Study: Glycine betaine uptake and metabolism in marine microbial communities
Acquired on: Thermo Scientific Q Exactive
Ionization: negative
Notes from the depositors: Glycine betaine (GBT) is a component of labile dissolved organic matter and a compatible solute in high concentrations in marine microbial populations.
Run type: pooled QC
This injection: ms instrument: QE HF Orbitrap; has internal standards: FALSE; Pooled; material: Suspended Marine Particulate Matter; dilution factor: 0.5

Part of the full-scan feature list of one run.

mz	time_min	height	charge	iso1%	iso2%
80.9157	7.00	1.1e5	-	-	-
165.0187	7.04	3.3e5	-	-	-
60.9667	7.04	2.6e5	-	-	-
228.0406	7.05	1.9e5	-	-	-
303.9032	7.07	1.0e5	-	-	-
418.8667	7.08	1.2e5	-	-	-
92.0243	7.10	3.7e5	-	-	-
612.7973	7.10	1.0e5	-	-	-
148.0508	7.11	5.6e5	-	-	-
133.0511	7.11	4.9e5	-	-	-
134.0351	7.11	4.5e5	-	-	-
163.0619	7.11	4.4e5	-	-	-
123.0554	7.11	3.9e5	-	-	-
150.0665	7.11	3.7e5	-	-	-
186.0782	7.11	3.4e5	-	-	-
136.0507	7.11	3.3e5	-	-	-
124.0507	7.11	2.2e5	-	-	-
138.0665	7.11	1.2e5	-	-	-
194.9055	7.13	1.9e5	-	-	-
364.8736	7.13	8.9e4	-	-	-
114.0186	7.16	1.1e5	-	-	-
60.9728	7.18	1.5e5	-	-	-
101.0233	7.19	9.4e4	-	-	-
268.9249	7.21	1.2e5	-	-	-
102.0550	7.24	1.2e5	-	-	-
208.0614	7.24	7.1e4	-	-	-
61.0046	7.26	2.1e5	-	-	-
126.9971	7.27	4.0e5	-	-	-
138.0663	7.27	1.4e5	-	-	-
189.0775	7.29	8.8e4	-	-	-
143.9147	7.29	7.9e4	-	-	-
125.9938	7.29	6.7e4	-	-	-
156.9424	7.30	1.3e5	-	-	-
72.9920	7.30	1.2e5	-	-	-
60.9568	7.32	3.2e5	-	-	-
126.9862	7.32	2.2e5	-	-	-
61.0102	7.32	1.8e5	-	-	-
137.9397	7.33	1.7e5	-	-	-
61.0084	7.33	1.3e5	-	-	-
146.9725	7.33	1.1e5	-	-	-
60.9671	7.35	3.8e5	-	-	-
95.0240	7.35	1.3e5	-	-	-
120.0558	7.37	3.1e5	-	-	-
140.9647	7.37	8.9e4	-	-	-
126.9971	7.38	3.5e5	-	-	-
131.0354	7.40	3.4e5	-	-	-
118.0401	7.40	3.0e5	-	-	-
147.0668	7.40	1.8e5	-	-	-
560.8762	7.40	1.6e5	-	-	-
99.9247	7.40	1.0e5	-	-	-
112.9982	7.41	1.3e5	-	-	-
239.1400	7.41	1.2e5	-	-	-
146.0238	7.41	1.2e5	-	-	-
292.9308	7.41	1.0e5	-	-	-
89.0233	7.41	1.0e5	-	-	-
115.0329	7.41	9.1e4	-	-	-
126.9972	7.43	4.9e5	-	-	-
123.9011	7.43	3.0e5	-	-	-
164.0347	7.43	1.7e5	-	-	-
96.0080	7.43	1.3e5	-	-	-
186.9654	7.43	1.1e5	-	-	-
358.9022	7.44	1.0e5	-	-	-
65.0134	7.47	3.4e5	-	-	-
99.0189	7.47	1.8e5	-	-	-
180.9576	7.49	2.3e5	-	-	-
184.0070	7.49	1.2e5	-	-	-
114.0186	7.49	1.1e5	-	-	-
114.9352	7.50	4.7e5	-	-	-
252.9380	7.50	1.7e5	-	-	-
89.0233	7.52	1.4e5	-	-	-
262.9078	7.52	1.1e5	-	-	-
107.9331	7.52	1.1e5	-	-	-
68.0131	7.54	1.8e5	-	-	-
268.9252	7.54	1.3e5	-	-	-
115.0391	7.55	1.3e5	-	-	-
328.8798	7.55	1.2e5	-	-	-
94.9920	7.55	1.2e5	-	-	-
312.9022	7.55	1.1e5	-	-	-
138.0188	7.55	1.1e5	-	-	-
227.2017	7.55	8.9e4	-	-	-
239.1402	7.57	1.0e5	-	-	-
87.0077	7.57	1.0e5	-	-	-
186.0781	7.58	2.2e5	-	-	-
112.9846	7.58	1.3e5	-	-	-
122.0349	7.58	8.7e4	-	-	-
136.0508	7.60	2.0e5	-	-	-
134.0351	7.60	1.8e5	-	-	-
138.0664	7.60	1.2e5	-	-	-
193.0504	7.60	1.1e5	-	-	-
145.0511	7.61	4.9e5	-	-	-
114.9351	7.61	4.5e5	-	-	-
159.0668	7.61	2.1e5	-	-	-
246.9301	7.61	2.0e5	-	-	-
110.0349	7.61	1.7e5	-	-	-
222.9147	7.61	1.5e5	-	-	-
102.0550	7.61	1.3e5	-	-	-
125.0347	7.61	1.1e5	-	-	-
112.9982	7.61	7.9e4	-	-	-
129.0912	7.63	1.0e5	-	-	-
61.9982	7.66	2.2e5	-	-	-
